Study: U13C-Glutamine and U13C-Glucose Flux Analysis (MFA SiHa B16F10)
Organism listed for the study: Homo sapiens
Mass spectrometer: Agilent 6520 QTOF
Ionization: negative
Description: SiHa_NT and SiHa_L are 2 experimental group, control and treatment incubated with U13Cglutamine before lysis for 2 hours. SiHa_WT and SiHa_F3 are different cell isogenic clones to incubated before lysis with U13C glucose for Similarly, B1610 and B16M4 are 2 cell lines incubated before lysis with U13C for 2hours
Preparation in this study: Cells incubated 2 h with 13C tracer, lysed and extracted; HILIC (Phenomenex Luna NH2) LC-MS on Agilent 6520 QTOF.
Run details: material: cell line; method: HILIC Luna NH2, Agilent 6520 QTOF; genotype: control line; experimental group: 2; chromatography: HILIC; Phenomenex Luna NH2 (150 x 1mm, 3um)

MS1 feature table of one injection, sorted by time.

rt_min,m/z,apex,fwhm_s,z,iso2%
27.36,228.207,1.7e3,16,-,-
27.36,494.970,1.5e3,20,-,-
27.36,233.041,1.2e3,5,-,-
27.38,325.030,1.8e3,20,-,-
27.38,617.360,1.4e3,32,-,-
27.38,483.300,1.2e3,14,-,-
27.38,239.061,9.7e2,8,-,-
27.38,439.277,9.7e2,5,-,-
27.40,461.290,2.4e3,69,-,-
27.40,643.363,1.8e3,31,1,-
27.40,295.161,1.4e3,23,-,-
27.40,176.929,1.2e3,9,-,-
27.40,391.251,9.6e2,7,-,-
27.41,517.092,2.1e3,12,1,-
27.41,279.166,1.8e3,10,-,-
27.43,432.264,2.5e3,81,-,-
27.43,404.233,1.7e3,49,-,-
27.43,241.218,1.5e3,23,-,-
27.43,347.211,1.4e3,46,-,-
27.45,279.163,1.7e3,18,-,-
27.45,519.333,1.2e3,12,-,-
27.45,457.289,1.1e3,58,-,-
27.45,217.101,1.1e3,52,-,-
27.45,295.157,1.0e3,16,-,-
27.45,134.973,9.5e2,35,-,-
27.46,297.152,1.7e3,19,-,-
27.46,281.248,1.0e3,25,-,-
27.46,417.268,9.9e2,7,-,-
27.48,346.121,2.1e3,14,-,-
27.48,195.031,1.4e3,10,-,-
27.48,489.293,1.4e3,10,-,-
27.48,493.314,1.2e3,27,-,-
27.48,445.287,1.2e3,19,-,-
27.50,491.303,1.1e3,11,-,-
27.51,196.995,1.5e3,92,-,-
27.51,347.108,1.5e3,10,-,-
27.51,423.044,9.9e2,21,-,-
27.53,146.029,1.9e3,126,-,-
27.53,150.936,1.3e3,112,-,-
27.55,193.057,1.7e3,59,-,-
27.55,493.311,9.9e2,17,-,-
27.56,287.100,2.8e3,7,-,-
27.56,476.300,1.1e3,32,-,-
27.56,673.369,1.0e3,36,1,-
27.58,479.179,1.3e3,9,-,-
27.60,196.905,2.0e3,70,-,-
27.60,318.149,1.4e3,78,-,-
27.60,284.268,1.4e3,15,-,-
27.60,235.113,1.3e3,67,-,-
27.60,192.906,1.2e3,32,-,-
27.61,483.305,1.1e3,13,-,-
27.63,489.295,1.0e3,7,-,-
27.63,445.291,1.0e3,10,-,-
27.65,520.112,1.4e3,30,-,-
27.66,361.190,1.7e3,79,-,-
27.66,270.883,1.3e3,23,-,-
27.66,195.909,1.2e3,41,-,-
27.66,363.206,9.4e2,20,-,-
27.70,468.158,1.7e3,11,-,-
27.71,519.111,3.5e3,30,-,-
27.71,607.383,1.4e3,46,-,-
27.71,261.128,1.2e3,42,-,-
27.73,521.111,1.7e3,32,-,-
27.73,228.205,1.0e3,22,-,-
27.75,434.287,1.0e3,5,-,-
27.75,291.102,1.0e3,25,-,-
27.76,196.907,1.7e3,9,-,-
27.76,413.824,1.2e3,16,-,-
27.76,223.029,9.8e2,39,-,-
27.80,603.067,1.9e3,31,1,-
27.80,480.177,1.2e3,13,-,-
27.80,489.298,1.2e3,11,-,-
27.81,265.006,1.2e3,15,-,-
27.83,364.889,1.4e3,39,-,-
27.83,539.146,1.2e3,12,1,-
27.83,192.904,1.0e3,36,-,-
27.85,150.934,1.3e3,16,-,-
27.85,295.890,9.5e2,40,-,-
27.86,311.114,2.0e3,29,-,-
27.86,552.819,1.4e3,7,-,-
27.86,325.023,1.2e3,13,-,-
27.88,120.036,1.4e3,24,-,-
27.88,607.374,1.1e3,18,1,-
27.88,409.166,1.1e3,9,-,-
27.90,427.139,2.0e3,23,1,-
27.90,132.937,1.1e3,39,-,-
27.91,177.040,1.9e3,63,-,-
27.91,334.145,1.1e3,61,-,-
27.91,263.101,9.9e2,16,-,-
27.93,468.169,1.7e3,10,-,-
27.93,448.264,1.1e3,10,-,-
27.95,233.048,1.3e3,5,-,-
27.95,445.289,1.1e3,9,-,-
27.95,325.028,1.1e3,16,-,-
27.96,254.905,1.1e3,20,-,-
27.96,481.171,9.8e2,13,-,-
27.98,356.994,1.1e3,25,-,-
27.98,458.829,9.4e2,28,-,-
28.00,275.107,2.1e3,374,-,-
28.00,415.874,1.5e3,16,-,-
28.00,515.148,1.4e3,9,-,-
28.00,459.302,1.4e3,17,-,-
28.00,192.907,1.1e3,8,-,-
28.01,330.990,1.6e3,16,-,-
28.01,413.822,1.1e3,9,-,-
28.01,265.003,1.1e3,21,-,-
28.01,291.098,9.9e2,6,-,-
28.03,285.047,1.9e3,22,-,-
28.05,433.136,1.2e3,28,-,-
28.06,195.033,1.7e3,81,-,-
28.06,514.947,1.3e3,129,-,-
28.06,997.014,1.0e3,65,-,-
28.10,380.904,1.1e3,29,-,-
28.10,345.014,1.0e3,29,-,-
28.11,306.077,3.0e3,84,-,-
28.11,205.160,1.2e3,22,-,-
28.11,304.168,1.1e3,54,-,-
28.11,494.958,1.0e3,29,-,-
28.13,268.154,1.0e3,36,-,-
28.15,480.177,3.5e3,26,1,-
28.15,518.849,2.0e3,33,-,-
28.15,461.290,1.5e3,43,-,-
28.15,233.044,1.5e3,14,-,-
28.16,436.970,2.7e3,167,-,-
28.16,413.826,1.4e3,7,-,-
28.16,399.863,1.2e3,40,-,-
28.20,416.873,1.4e3,70,-,-
28.20,176.927,1.1e3,39,-,-
28.21,288.909,3.2e3,156,-,-
28.23,515.150,2.2e3,22,1,-
28.23,318.888,2.0e3,37,-,-
28.23,330.994,1.4e3,10,-,-
28.23,816.575,1.3e3,49,-,-
28.23,459.305,1.2e3,38,-,-
28.23,553.814,9.6e2,27,-,-
28.25,536.807,2.1e3,85,-,-
28.25,325.024,1.2e3,19,-,-
28.25,612.786,1.0e3,103,-,-
28.25,489.290,1.0e3,17,-,-
28.25,143.108,9.5e2,45,-,-
28.26,264.007,1.9e3,160,-,-
28.26,413.824,1.3e3,22,-,-
28.26,432.261,1.3e3,6,-,-
28.26,120.038,1.1e3,22,-,-
28.28,193.054,1.6e3,15,-,-
28.28,364.889,1.6e3,72,-,-
28.28,390.309,1.5e3,22,-,-
28.28,539.142,1.2e3,41,-,-
28.30,194.918,3.2e3,8,-,-
28.30,410.247,9.7e2,10,-,-
28.30,404.231,9.6e2,27,-,-
28.31,441.129,1.9e3,56,-,-
28.31,533.812,1.4e3,111,-,-
28.31,455.835,1.3e3,89,-,-
28.31,270.882,1.2e3,10,-,-
28.31,254.910,9.6e2,11,-,-
28.35,535.808,2.6e3,120,-,-
28.35,356.994,1.7e3,61,-,-
28.36,361.189,1.1e3,54,-,-
28.36,228.205,1.1e3,82,-,-
28.36,443.128,1.0e3,6,-,-
28.38,415.873,1.6e3,124,-,-
28.38,500.838,1.2e3,95,-,-
28.40,552.817,1.8e3,96,1,44
28.40,233.044,1.6e3,22,-,-
28.40,1041.033,1.4e3,11,-,-
28.40,334.146,1.3e3,60,-,-
28.40,494.950,1.0e3,12,-,-
28.40,380.905,9.5e2,73,-,-
28.41,518.848,1.9e3,106,-,-
28.41,578.816,1.8e3,91,1,-
28.41,330.990,1.4e3,41,-,-
28.41,261.126,9.6e2,7,-,-
28.43,293.176,1.5e3,48,-,-
28.43,541.164,1.0e3,24,-,-
28.43,339.896,1.0e3,108,-,-
28.45,150.937,1.1e3,11,-,-
28.46,194.906,3.0e3,9,1,-
28.46,440.873,2.1e3,105,-,-
28.46,458.830,1.6e3,86,-,-
28.46,157.124,1.4e3,103,-,-
28.46,270.885,1.2e3,39,-,-
28.46,361.192,9.7e2,7,-,-
28.48,413.874,1.4e3,50,-,-
28.50,455.832,1.2e3,20,-,-
28.50,155.060,1.0e3,134,-,-
28.50,439.876,9.4e2,57,-,-
28.51,393.290,2.4e3,43,1,-
28.51,594.776,1.6e3,103,1,-
28.51,477.840,1.2e3,45,-,-
28.51,196.994,1.0e3,30,-,-
28.51,719.175,9.5e2,25,-,-
28.53,192.903,9.7e2,12,-,-
28.53,404.233,9.5e2,53,-,-
28.56,447.266,1.2e3,23,-,-
28.60,312.983,1.4e3,9,-,-
28.60,554.197,9.4e2,24,-,-
28.61,432.260,1.3e3,47,-,-
28.61,469.240,9.5e2,13,-,-
28.63,410.245,1.7e3,37,-,-
